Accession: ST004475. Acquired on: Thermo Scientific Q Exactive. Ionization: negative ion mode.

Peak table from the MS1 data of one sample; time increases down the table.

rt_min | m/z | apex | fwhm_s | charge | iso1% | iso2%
8.42 | 247.843 | 6.0e4 | 44 | - | - | -
8.42 | 219.007 | 3.5e4 | 49 | - | - | -
8.43 | 238.877 | 5.2e4 | 49 | - | - | -
8.43 | 228.799 | 3.2e4 | 44 | - | - | -
8.44 | 156.912 | 3.2e4 | 21 | - | - | -
8.45 | 123.858 | 8.8e4 | 15 | - | - | -
8.45 | 151.026 | 8.5e4 | 53 | - | - | -
8.45 | 125.855 | 6.8e4 | 27 | - | - | -
8.45 | 189.052 | 6.3e4 | 7 | - | - | -
8.46 | 110.985 | 1.8e5 | 10 | - | - | -
8.46 | 78.959 | 1.8e5 | 21 | - | - | -
8.47 | 120.020 | 3.4e4 | 79 | - | - | -
8.48 | 103.957 | 2.1e5 | 54 | - | - | -
8.48 | 105.955 | 1.1e5 | 52 | - | - | -
8.48 | 202.026 | 9.6e4 | 54 | - | - | -
8.48 | 236.879 | 6.5e4 | 38 | - | - | -
8.48 | 92.025 | 6.2e4 | 79 | - | - | -
8.49 | 141.071 | 3.4e5 | 4 | - | - | -
8.49 | 203.023 | 1.0e5 | 57 | - | - | -
8.49 | 283.029 | 3.8e4 | 57 | - | - | -
8.49 | 613.140 | 3.7e4 | 7 | - | - | -
8.49 | 149.046 | 2.9e4 | 41 | - | - | -
8.50 | 123.947 | 8.7e4 | 15 | - | - | -
8.50 | 125.945 | 6.7e4 | 21 | - | - | -
8.50 | 83.049 | 4.6e4 | 8 | - | - | -
8.50 | 182.922 | 3.6e4 | 9 | - | - | -
8.53 | 179.038 | 2.0e5 | 9 | 1 | 8 | -
8.54 | 140.963 | 3.3e5 | 7 | 1 | 5 | -
8.58 | 383.052 | 2.1e5 | 8 | - | - | -
8.59 | 219.562 | 5.8e4 | 6 | - | - | -
8.59 | 766.108 | 4.8e4 | 6 | - | - | -
8.59 | 393.541 | 4.0e4 | 9 | - | - | -
8.60 | 217.108 | 4.5e4 | 44 | - | - | -
8.61 | 440.132 | 3.2e4 | 5 | - | - | -
8.62 | 175.025 | 6.5e4 | 7 | - | - | -
8.62 | 628.056 | 5.5e4 | 7 | - | - | -
8.62 | 383.548 | 3.0e4 | 8 | - | - | -
8.63 | 302.534 | 9.8e4 | 6 | 2 | 27 | -
8.63 | 172.001 | 3.7e4 | 7 | - | - | -
8.63 | 83.050 | 3.0e4 | 16 | - | - | -
8.64 | 171.006 | 3.4e5 | 9 | 1 | 5 | 7
8.64 | 256.020 | 3.6e4 | 7 | - | - | -
8.65 | 155.066 | 3.2e4 | 53 | - | - | -
8.66 | 141.071 | 3.2e5 | 7 | - | - | -
8.66 | 123.946 | 7.1e4 | 10 | - | - | -
8.66 | 125.945 | 5.4e4 | 10 | - | - | -
8.66 | 235.974 | 2.9e4 | 54 | - | - | -
8.69 | 140.963 | 3.1e5 | 5 | - | - | -
8.69 | 218.006 | 1.6e5 | 55 | - | - | -
8.70 | 179.038 | 1.7e5 | 29 | - | - | -
8.70 | 256.996 | 4.6e4 | 52 | - | - | -
8.71 | 140.964 | 2.7e5 | 3 | - | - | -
8.71 | 217.072 | 6.1e4 | 12 | - | - | -
8.71 | 123.859 | 5.5e4 | 13 | - | - | -
8.71 | 125.855 | 4.2e4 | 12 | - | - | -
8.71 | 125.946 | 3.9e4 | 9 | - | - | -
8.72 | 540.054 | 1.9e5 | 9 | 1 | 18 | -
8.72 | 123.947 | 5.0e4 | 9 | - | - | -
8.73 | 744.105 | 6.7e4 | 10 | 1 | 23 | -
8.73 | 684.084 | 4.2e4 | 10 | - | - | -
8.75 | 140.964 | 3.2e5 | 7 | - | - | -
8.78 | 141.071 | 3.2e5 | 6 | - | - | -
8.81 | 299.006 | 1.0e5 | 52 | - | - | -
8.81 | 220.996 | 5.4e4 | 49 | - | - | -
8.81 | 187.905 | 4.8e4 | 21 | - | - | -
8.83 | 83.001 | 4.0e4 | 12 | - | - | -
8.83 | 300.049 | 3.9e4 | 10 | - | - | -
8.84 | 161.936 | 5.6e4 | 15 | - | - | -
8.84 | 337.001 | 3.7e4 | 12 | - | - | -
8.84 | 182.922 | 3.4e4 | 15 | - | - | -
8.85 | 141.071 | 3.1e5 | 3 | - | - | -
8.85 | 159.939 | 2.0e5 | 17 | - | - | -
8.85 | 144.916 | 6.3e4 | 21 | - | - | -
8.85 | 83.049 | 4.7e4 | 37 | - | - | -
8.86 | 100.926 | 7.9e4 | 21 | - | - | -
8.86 | 613.140 | 7.7e4 | 6 | 1 | 28 | -
8.86 | 323.029 | 5.9e4 | 9 | - | - | -
8.86 | 118.927 | 4.5e4 | 17 | - | - | -
8.86 | 121.072 | 3.2e4 | 67 | - | - | -
8.86 | 181.014 | 3.1e4 | 58 | - | - | -
8.87 | 142.925 | 3.9e4 | 15 | - | - | -
8.89 | 140.963 | 2.9e5 | 9 | - | - | -
8.89 | 141.070 | 2.4e5 | 7 | - | - | -
8.89 | 83.001 | 4.6e4 | 10 | - | - | -
8.89 | 97.931 | 4.5e4 | 23 | - | - | -
8.89 | 221.060 | 3.4e4 | 20 | - | - | -
8.91 | 111.009 | 9.3e4 | 8 | - | - | -
8.92 | 174.992 | 2.9e5 | 58 | - | - | -
8.92 | 140.964 | 2.3e5 | 4 | - | - | -
8.92 | 176.019 | 3.2e4 | 7 | - | - | -
8.93 | 571.068 | 2.2e5 | 7 | 1 | 11 | -
8.93 | 587.029 | 5.2e4 | 8 | - | - | -
8.94 | 568.058 | 6.3e4 | 7 | - | - | -
8.95 | 593.050 | 2.9e4 | 8 | - | - | -
8.96 | 132.982 | 4.6e4 | 47 | - | - | -
8.98 | 165.019 | 2.2e5 | 17 | 1 | 9 | -
9.03 | 205.072 | 1.3e5 | 10 | - | - | -
9.03 | 203.056 | 7.3e4 | 60 | - | - | -
9.06 | 161.046 | 2.8e5 | 11 | 1 | 8 | -
9.07 | 98.972 | 2.0e5 | 12 | - | - | -
